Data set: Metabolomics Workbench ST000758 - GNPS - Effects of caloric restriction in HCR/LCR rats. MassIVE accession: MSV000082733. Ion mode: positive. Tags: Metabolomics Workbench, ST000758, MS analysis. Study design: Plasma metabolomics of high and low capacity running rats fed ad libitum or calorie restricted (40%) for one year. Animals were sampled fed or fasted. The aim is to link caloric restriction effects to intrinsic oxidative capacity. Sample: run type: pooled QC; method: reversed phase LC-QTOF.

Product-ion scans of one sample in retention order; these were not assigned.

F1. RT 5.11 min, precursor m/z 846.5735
	104.1077	0.02
	175.1266	0.01
	184.0735	0.03
	383.3383	0.01
	413.2655	0.04
	421.1643	0.01
	429.3924	0.02
	439.3833	0.02
	456.3073	0.01
	456.4626	0.02
	663.4906	0.12
	697.5120	0.04
	697.5381	0.01
	698.5244	0.02
	700.5402	0.01
	759.5781	0.01
	784.4616	0.04
	786.5441	0.05
	787.4743	0.09
	787.4953	0.16
	828.6143	0.02
	846.5643	1.00

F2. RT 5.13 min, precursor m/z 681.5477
	280.2697	0.01
	331.1472	0.01
	468.4736	0.03
	474.4595	0.02
	492.4679	0.01
	492.4852	0.01
	498.4814	0.17
	621.3192	0.02
	622.4745	0.30
	639.3106	0.02
	664.4484	0.02
	681.5490	1.00

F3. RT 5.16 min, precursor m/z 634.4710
	104.1063	0.10
	184.0763	1.00
	258.1085	0.10
	391.2794	0.12
	554.4632	0.30
	572.1782	0.08
	616.4536	0.31
	616.4903	0.31
	617.1942	0.39
	617.4144	0.82
	617.4694	0.23

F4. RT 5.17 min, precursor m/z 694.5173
	236.2355	0.02
	280.2665	0.01
	407.2534	0.01
	439.3640	0.01
	448.7771	0.01
	474.4687	0.06
	492.4764	0.06
	579.5347	0.22
	602.9860	0.01
	624.3907	0.01
	636.4064	0.01
	654.3991	0.02
	654.4254	0.01
	664.9825	0.08
	665.4847	0.01
	677.5034	0.01
	692.3140	0.01
	694.5192	1.00

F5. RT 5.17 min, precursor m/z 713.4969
	162.9586	0.02
	184.0745	0.05
	416.1920	0.01
	444.2186	0.03
	462.2386	0.01
	475.2585	0.01
	493.2625	0.01
	503.2715	0.01
	503.2984	0.02
	530.4199	0.01
	530.4371	0.02
	530.4574	0.01
	654.4265	0.20
	711.1909	0.02
	713.4952	1.00

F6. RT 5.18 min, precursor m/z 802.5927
	184.0737	0.21
	784.5854	1.00
	802.5946	0.72

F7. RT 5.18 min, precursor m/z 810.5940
	125.0087	0.01
	184.0728	0.18
	306.2795	0.01
	750.4214	0.01
	750.4714	0.14
	751.4984	0.01
	752.5062	0.03
	752.5297	0.06
	752.5519	0.03
	753.1090	0.01
	774.5024	0.02
	792.5911	0.54
	810.5961	1.00

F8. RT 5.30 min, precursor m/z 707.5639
	494.4893	0.02
	500.4830	0.01
	518.4875	0.01
	524.5001	0.14
	648.4909	0.23
	707.5652	1.00

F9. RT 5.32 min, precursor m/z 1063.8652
	184.0733	0.09
	501.4834	0.01
	540.4632	0.02
	540.4773	0.02
	541.4745	0.03
	664.4521	0.01
	664.4783	0.09
	665.4753	0.03
	701.5588	0.26
	702.5580	0.20
	703.5726	0.07
	713.0405	0.03
	713.5644	0.01
	723.5395	1.00
	724.5504	0.20
	725.5535	0.03
	804.5829	0.02
	848.4869	0.03
	863.4926	0.01

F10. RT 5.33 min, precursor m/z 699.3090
	184.0792	0.31
	516.4775	0.18
	640.4548	1.00

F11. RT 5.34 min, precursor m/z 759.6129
	184.0735	0.31
	683.5621	0.01
	699.5322	0.01
	701.5555	1.00

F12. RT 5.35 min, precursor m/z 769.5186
	119.0255	0.01
	165.0878	0.02
	170.1160	0.02
	184.0730	0.18
	185.0769	0.03
	219.1741	0.10
	430.2524	0.04
	444.2320	0.08
	451.2216	0.02
	628.5319	0.02
	649.4882	0.07
	650.5011	0.12
	680.4290	0.02
	701.5551	0.05
	709.5648	0.55
	709.5844	0.18
	720.5381	0.49
	739.5031	0.23
	752.4940	0.20
	769.5189	1.00

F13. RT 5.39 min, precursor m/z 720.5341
	100.1123	0.01
	149.0315	0.01
	184.0748	0.03
	205.0980	0.01
	280.2625	0.01
	313.1414	0.03
	330.2641	0.01
	391.2870	0.03
	415.1821	0.01
	461.7918	0.02
	500.4832	0.07
	518.4896	0.06
	617.1918	0.01
	621.3445	0.44
	636.3966	0.01
	660.4334	0.01
	680.4246	0.03
	690.9930	0.04
	691.0172	0.01
	695.4703	0.01
	703.5122	0.01
	720.5312	1.00

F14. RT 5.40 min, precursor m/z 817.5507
	161.0959	0.01
	163.1111	0.02
	179.1048	0.01
	203.1427	0.01
	217.1581	0.11
	219.1738	0.63
	260.1639	0.05
	346.1750	0.13
	470.2217	0.01
	508.2797	0.01
	526.2961	0.01
	564.3400	0.53
	576.2661	0.02
	632.3322	0.16
	688.3918	0.22
	726.4417	0.01
	744.4552	0.14
	772.5244	0.02
	782.5078	0.23
	800.5126	0.01
	817.5429	1.00

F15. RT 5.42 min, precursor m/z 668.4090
	107.0587	0.03
	159.0785	0.11
	163.1090	0.03
	175.0146	0.02
	215.1413	0.05
	231.0706	0.01
	251.1077	0.02
	253.1248	0.07
	280.2639	0.02
	287.1421	0.02
	309.1821	0.03
	309.1943	0.02
	539.2549	0.13
	595.3177	0.54
	627.3572	0.03
	651.3199	0.02
	651.3818	1.00
	668.4094	0.14

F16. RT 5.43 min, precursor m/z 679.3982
	59.0625	0.06
	184.0737	0.08
	185.0757	0.03
	186.0749	0.02
	340.3580	0.14
	358.3764	0.01
	415.1804	0.01
	621.3454	0.07
	677.2257	0.01
	679.3950	1.00

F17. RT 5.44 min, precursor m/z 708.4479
	88.1125	0.11
	184.0723	0.01
	259.2089	0.01
	340.3490	0.01
	455.7941	0.01
	506.4913	0.01
	525.5105	0.01
	621.3419	0.12
	649.4907	0.04
	678.9935	0.01
	691.3647	0.02
	706.1473	0.02
	708.4504	1.00

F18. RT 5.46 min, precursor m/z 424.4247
	59.0630	0.26
	86.1025	0.02
	89.0608	0.04
	149.0179	0.02
	162.9477	0.10
	167.0375	0.04
	180.9634	0.05
	222.0209	0.04
	239.1528	0.14
	250.2542	0.11
	355.2520	0.21
	355.7413	0.02
	364.2556	1.00
	364.7595	0.11
	366.3906	0.02
	373.2577	0.09
	373.2752	0.08
	394.2755	0.06
	407.2793	0.02
	407.3384	0.12
	418.2181	0.05
	424.4193	0.24

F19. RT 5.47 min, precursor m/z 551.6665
	59.0635	0.20
	59.0696	0.04
	240.1545	0.04
	355.0521	0.22
	533.4025	0.13
	551.6644	1.00

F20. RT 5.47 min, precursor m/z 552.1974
	73.0480	0.02
	207.0344	0.06
	221.0905	0.09
	223.0628	0.20
	265.0183	0.04
	266.9983	0.17
	268.9759	0.08
	281.0523	0.22
	285.0096	0.16
	297.0894	0.17
	299.0575	0.03
	341.0206	0.18
	355.0687	0.78
	371.0991	1.00
	429.0695	0.05
	429.0935	0.04
	432.3134	0.07
	445.1090	0.25
	517.4808	0.06
	517.4944	0.12
	535.3209	0.08
	552.1981	0.56

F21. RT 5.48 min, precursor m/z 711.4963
	59.0630	0.06
	184.0735	0.03
	528.4750	0.48
	652.4659	1.00
	709.2028	0.02
	709.2635	0.03

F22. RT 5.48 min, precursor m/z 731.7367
	86.0968	0.02
	125.0021	0.03
	184.0727	1.00
	185.0763	0.13
	262.2546	0.05
	331.3305	0.03
	349.3402	0.14
	366.3731	0.78
	391.3090	0.02
	392.2777	0.05
	696.5182	0.06
	714.5462	0.08
	731.7404	0.35

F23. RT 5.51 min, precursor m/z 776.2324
	184.0736	0.35
	185.0755	0.06
	186.0785	0.05
	221.0817	0.05
	223.0625	0.07
	266.9989	0.06
	281.0518	0.18
	297.0817	0.09
	341.0171	0.11
	355.0685	0.37
	359.0319	0.04
	371.1005	0.39
	415.0437	0.05
	429.0892	0.21
	445.1163	0.20
	503.1042	0.12
	519.1426	0.05
	593.4563	0.10
	689.5672	0.04
	717.4319	0.07
	741.1959	0.18
	776.2311	1.00

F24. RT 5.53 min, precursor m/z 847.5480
	184.0767	0.03
	219.1768	0.12
	338.1295	0.03
	384.3301	0.03
	394.1949	0.06
	401.1895	0.05
	464.4599	0.03
	552.3399	0.14
	552.3648	0.05
	612.3530	0.04
	714.4449	0.04
	718.4048	0.03
	760.5875	0.02
	770.5037	0.22
	770.5363	0.02
	774.4820	0.03
	787.5232	1.00
	788.3557	0.02
	817.0432	0.03
	830.5032	0.03
	830.5298	0.22
	847.5557	0.85

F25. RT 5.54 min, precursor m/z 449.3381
	57.0727	0.03
	58.0783	0.01
	59.0632	1.00
	71.0843	0.04
	85.1025	0.03
	149.0178	0.01
	431.3773	0.71
	432.3576	0.09

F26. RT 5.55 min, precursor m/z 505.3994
	59.0626	0.77
	117.0339	0.05
	167.0676	0.01
	383.2379	0.04
	445.3622	0.07
	445.4114	0.21
	505.4007	1.00

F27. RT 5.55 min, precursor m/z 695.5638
	59.0647	0.01
	86.0939	0.01
	304.3060	0.02
	482.4785	0.02
	488.4818	0.01
	512.4984	0.04
	512.5104	0.04
	572.3811	0.03
	580.5392	0.30
	636.4952	0.22
	695.5628	1.00

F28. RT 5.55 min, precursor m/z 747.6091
	86.0962	0.01
	125.0007	0.01
	184.0739	0.48
	469.3904	0.01
	491.3552	0.01
	547.4603	0.01
	689.5579	0.48
	729.5269	0.03
	729.5707	0.01
	729.6058	0.04
	730.5419	0.02
	747.5994	1.00

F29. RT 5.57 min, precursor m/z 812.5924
	184.0723	0.15
	429.3660	0.01
	627.5245	0.01
	753.4346	0.02
	754.5387	1.00
	794.5988	0.06
	812.6017	0.33

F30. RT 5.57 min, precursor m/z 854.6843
	113.1341	0.03
	149.0227	0.13
	167.0326	0.03
	184.0740	0.04
	261.1488	0.01
	279.1579	0.07
	289.1743	0.02
	391.2832	1.00
	408.3136	0.03
	429.3728	0.24
	447.3491	0.15
	447.3925	0.02
	464.3944	0.01
	464.4156	0.01
	577.5095	0.03
	755.5439	0.03
	794.4980	0.02
	796.5499	0.02
	810.4922	0.08
	836.6162	0.15
	837.5413	0.01
	854.6760	0.11

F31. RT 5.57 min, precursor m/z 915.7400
	467.8667	0.01
	469.3344	0.35
	469.3638	1.00
	730.5240	0.01
	741.5479	0.01
	898.7535	0.02
	915.7324	0.52

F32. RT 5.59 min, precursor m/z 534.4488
	88.0828	0.02
	88.1132	1.00
	256.9644	0.06
	267.2664	0.13
	291.1624	0.01
	363.1739	0.09
	383.0615	0.03
	397.0469	0.02
	439.1445	0.05
	474.2355	0.07
	475.2765	0.05
	517.2352	0.07
	517.3228	0.03
	517.3435	0.10
	517.4335	0.14

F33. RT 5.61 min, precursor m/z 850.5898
	184.0728	0.12
	577.5259	0.01
	590.5231	0.01
	667.5131	0.02
	752.4937	0.01
	752.5154	0.02
	790.4670	0.01
	790.4982	0.01
	790.5297	0.01
	791.5099	0.04
	792.5543	0.01
	819.5266	0.01
	832.5842	0.44
	850.5889	1.00

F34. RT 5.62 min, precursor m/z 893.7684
	165.0917	0.08
	327.2947	0.07
	328.2936	0.05
	429.3708	0.21
	430.3703	0.10
	447.4072	0.10
	613.5140	0.08
	613.5365	0.08
	614.5203	0.66
	615.5214	0.37
	616.5297	1.00
	753.5031	0.03
	753.5296	0.14
	806.5314	0.07
	806.5605	0.12
	820.4182	0.07
	831.5567	0.03
	833.4847	0.03
	833.5073	0.05
	871.4642	0.03
	876.4492	0.08
	876.5609	0.36

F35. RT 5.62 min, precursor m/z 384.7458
	57.0729	0.03
	82.0746	0.02
	86.0968	0.10
	119.0850	0.03
	125.0012	0.03
	135.1077	0.03
	162.9475	0.03
	163.0155	0.07
	193.0823	0.02
	248.2423	0.03
	267.1667	0.03
	319.1925	1.00
	333.2762	0.03
	337.2048	0.30
	366.3224	0.04
	367.3549	0.12
	367.3834	0.03
	383.1072	0.01
	384.7482	0.26

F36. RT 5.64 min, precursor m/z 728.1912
	86.0976	0.02
	125.0005	0.02
	184.0734	1.00
	185.0781	0.10
	219.1745	0.02
	569.4749	0.01
	666.5001	0.01
	709.5406	0.03
	710.5524	0.02
	710.5831	0.01

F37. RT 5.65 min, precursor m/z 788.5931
	184.0730	0.15
	730.5375	1.00
	788.5933	0.42

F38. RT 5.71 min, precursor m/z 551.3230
	59.0614	0.02
	327.0814	0.26
	336.1346	0.01
	379.4104	0.03
	383.1392	0.43
	439.2018	1.00
	495.2666	0.81
	516.3974	0.02
	534.3951	0.02
	551.3273	1.00

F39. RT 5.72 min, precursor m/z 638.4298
	88.1129	0.06
	215.1432	0.02
	223.0486	0.02
	279.1155	0.06
	335.1777	0.04
	397.0531	0.03
	453.1079	0.02
	453.1230	0.06
	509.1863	0.22
	565.2452	0.16
	621.3085	1.00
	638.4331	0.40

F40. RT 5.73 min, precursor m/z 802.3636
	203.1427	0.04
	204.1461	0.01
	219.1747	1.00
	220.1779	0.65
	567.3630	0.01
	617.3467	0.01
	619.4711	0.01
	673.4059	0.02
	729.4664	0.08
	743.4667	0.01
	784.5268	0.02
	785.5303	0.41
	799.9753	0.03

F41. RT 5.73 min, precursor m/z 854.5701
	184.0735	0.12
	577.5183	0.25
	836.6116	0.01
	837.5491	0.04
	854.5673	1.00

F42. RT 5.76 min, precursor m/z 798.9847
	113.1301	0.03
	113.1383	0.03
	149.0246	0.13
	167.0318	0.02
	184.0746	0.64
	279.1634	0.07
	391.2857	1.00
	615.5010	0.10
	740.5727	0.09
	756.5281	0.03
	756.5533	0.06
	780.5683	0.18
	780.6255	0.13
	781.5433	0.22
	781.5996	0.12

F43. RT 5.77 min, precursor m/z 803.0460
	203.1429	0.03
	204.1464	0.01
	219.1751	1.00
	220.1778	0.49
	221.1812	0.02
	729.4703	0.02
	785.5287	0.18
	786.5315	0.05

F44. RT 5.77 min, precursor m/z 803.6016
	184.0735	0.01
	203.1425	0.02
	204.1465	0.01
	219.1749	1.00
	220.1782	0.80
	221.1805	0.19
	620.4734	0.02
	730.4694	0.04
	744.4595	0.02
	785.5337	0.01
	786.5335	0.32
	800.9888	0.01

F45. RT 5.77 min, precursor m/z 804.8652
	184.0735	1.00
	219.1745	0.82
	220.1783	0.89
	221.1812	0.37
	222.1832	0.07
	703.5712	0.04
	731.4694	0.04
	787.5341	0.32

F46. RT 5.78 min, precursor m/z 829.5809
	184.0752	0.11
	219.1776	0.01
	595.4768	0.01
	624.5152	0.01
	645.4875	0.01
	646.4840	0.06
	756.5525	0.04
	757.5571	0.01
	770.4616	0.01
	770.4850	0.04
	770.5034	0.02
	781.5097	0.01
	798.5298	0.01
	799.5093	0.01
	811.5766	0.03
	811.6104	0.02
	812.5527	0.02
	826.8990	0.01
	829.5768	1.00

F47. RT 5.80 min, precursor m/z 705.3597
	86.0964	0.01
	124.9992	0.03
	184.0728	1.00
	185.0758	0.34
	186.0769	0.15
	687.5693	0.05
	703.3169	0.02

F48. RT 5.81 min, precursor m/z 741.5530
	125.0008	0.04
	162.9569	0.09
	184.0738	0.63
	444.2137	0.06
	462.2367	0.09
	502.3272	0.04
	502.4970	0.07
	503.2898	0.04
	542.4894	0.06
	543.5012	0.07
	552.4969	0.11
	558.4591	0.14
	595.4759	0.16
	600.4953	0.04
	666.4821	0.12
	667.4761	0.09
	682.4564	1.00
	685.4880	0.04
	703.5686	0.17
	704.5790	0.12
	725.5587	0.48
	726.5611	0.33

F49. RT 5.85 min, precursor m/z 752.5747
	86.0974	0.03
	184.0725	1.00
	184.0939	0.03
	185.0774	0.08
	186.0853	0.07
	524.3102	0.05
	542.4780	0.04
	597.4885	0.03
	666.4917	0.14
	693.4631	0.06
	703.5654	0.35
	704.5737	0.15
	704.5920	0.15
	705.5617	0.07
	705.5861	0.19
	706.5662	0.10
	722.5488	0.62
	722.5892	0.06
	723.0369	0.12
	723.0738	0.06
	725.5526	0.35
	750.0862	0.06

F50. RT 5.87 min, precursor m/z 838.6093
	184.0730	0.12
	780.5515	1.00
	820.6249	0.01
	838.6060	0.20

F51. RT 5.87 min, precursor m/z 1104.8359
	184.0720	0.14
	542.4974	0.03
	543.4958	0.02
	619.4752	0.03
	666.4785	0.09
	667.5009	0.04
	703.5724	0.65
	704.5795	0.38
	705.5869	0.03
	725.5541	0.61
	726.5599	0.31
	780.5510	0.07
	781.5612	0.07
	802.4832	0.02
	802.5279	0.05
	802.5579	0.03
	803.5380	0.04
	804.5435	0.04
	806.5605	0.02
	845.0806	0.02
	1051.1837	0.02
	1104.8351	1.00

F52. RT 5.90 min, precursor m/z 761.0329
	125.0001	0.01
	184.0730	0.32
	185.0765	0.04
	186.0757	0.03
	187.0788	0.01
	313.2714	0.02
	419.2477	0.01
	444.2255	0.01
	478.3293	0.06
	520.5090	0.05
	524.2920	0.01
	524.3111	0.03
	597.4933	0.03
	632.9097	0.03
	682.4469	0.03
	686.2404	0.02
	686.2610	0.01
	703.5726	0.41
	703.6155	0.03
	731.5057	0.02
	756.5637	0.04
	761.0352	1.00

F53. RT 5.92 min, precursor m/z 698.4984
	95.0841	0.11
	119.0868	0.15
	252.2653	0.07
	262.2559	0.09
	264.2637	0.07
	267.2622	0.17
	413.3267	0.58
	413.3495	0.04
	518.4875	0.10
	518.5220	0.10
	529.3824	0.10
	529.3981	0.33
	536.4878	0.47
	547.4039	0.82
	681.4431	0.04
	681.4719	1.00
	681.5082	0.11
	698.5044	0.55

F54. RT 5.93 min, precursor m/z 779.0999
	125.0000	0.02
	146.9826	0.02
	184.0729	0.82
	185.0755	0.08
	186.0786	0.03
	573.4919	0.03
	595.4658	0.03
	596.4786	0.04
	719.4592	0.08
	720.4630	0.09
	756.5508	0.66
	757.5526	1.00
	758.5577	0.56
	759.5544	0.03
	760.8503	0.01

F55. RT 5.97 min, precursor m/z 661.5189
	264.2701	0.09
	280.2625	0.05
	500.8746	0.01
	502.4979	0.39
	520.5085	1.00
	600.4764	0.05
	643.5178	0.18

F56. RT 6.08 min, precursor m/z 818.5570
	184.0724	0.14
	185.0813	0.01
	478.3237	0.02
	550.3270	0.03
	551.3069	0.01
	551.3312	0.01
	623.5089	0.01
	645.4894	0.01
	646.4875	0.01
	717.5942	0.01
	769.4886	0.01
	770.4821	0.02
	771.4937	0.02
	787.0488	0.01
	798.5515	0.01
	800.5999	0.02
	806.5665	0.07
	806.5990	0.01
	807.5699	0.09
	808.5405	0.01
	808.5782	0.04
	818.5616	1.00

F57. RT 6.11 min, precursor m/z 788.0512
	184.0741	0.25
	417.2368	0.02
	476.3196	0.12
	478.3369	0.04
	544.4979	0.04
	550.3269	0.06
	604.4808	0.03
	647.4792	0.05
	659.9323	0.05
	660.4244	0.04
	668.4929	0.03
	727.5620	0.05
	727.5734	0.02
	727.6096	0.03
	728.5712	0.02
	729.4800	0.03
	729.4934	0.05
	729.5673	0.19
	729.6001	0.03
	770.4700	0.03
	770.5718	0.03
	788.0569	1.00

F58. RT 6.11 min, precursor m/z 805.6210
	125.0025	0.01
	146.9818	0.01
	184.0723	0.36
	414.2710	0.02
	415.2086	0.01
	478.3229	0.01
	526.3342	0.01
	550.3444	0.01
	599.4960	0.01
	600.5012	0.01
	621.4895	0.02
	622.4873	0.04
	645.4920	0.01
	745.4634	0.01
	746.4850	0.06
	782.5770	0.02
	787.6203	0.01
	788.5507	0.01
	803.0371	0.01
	805.6186	1.00

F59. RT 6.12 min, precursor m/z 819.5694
	86.0962	0.01
	184.0745	0.26
	185.0776	0.03
	429.2414	0.03
	479.3361	0.01
	549.4657	0.03
	550.3245	0.02
	551.3396	0.07
	552.3362	0.02
	645.4876	0.07
	732.5534	1.00
	770.4915	0.14
	771.4928	0.02
	806.5715	0.14
	807.5895	0.11
	808.5786	0.20
	809.5877	0.17
	819.5717	0.88

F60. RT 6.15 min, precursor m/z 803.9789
	124.9985	0.01
	184.0730	0.60
	185.0754	0.06
	413.2648	0.07
	603.5309	0.02
	621.4800	0.03
	745.4747	0.02
	781.0604	0.02
	782.5682	0.84
	783.5696	1.00
	784.5729	0.19
	786.5728	0.01

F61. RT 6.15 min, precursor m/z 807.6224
	86.0980	0.03
	125.0001	0.08
	184.0735	1.00
	184.9620	0.04
	185.0762	0.42
	496.3386	0.03
	497.3414	0.03
	551.3318	0.02
	624.5062	0.02
	804.9792	0.23

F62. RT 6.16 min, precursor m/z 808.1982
	86.0977	0.02
	124.9999	0.04
	184.0735	1.00
	185.0765	0.28
	186.0777	0.08
	805.9764	0.07

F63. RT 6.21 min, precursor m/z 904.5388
	184.0765	0.02
	341.3031	0.03
	478.3394	0.06
	589.2244	0.01
	601.5352	0.02
	601.5549	0.02
	623.4991	0.01
	627.4984	0.03
	627.5085	0.03
	627.5336	0.20
	627.5564	0.05
	648.2984	0.01
	648.3244	0.02
	732.5375	0.01
	758.5626	0.01
	760.5814	0.02
	844.4962	0.07
	844.5305	0.03
	844.5585	0.02
	844.5816	0.03
	887.5652	0.03
	904.5381	1.00
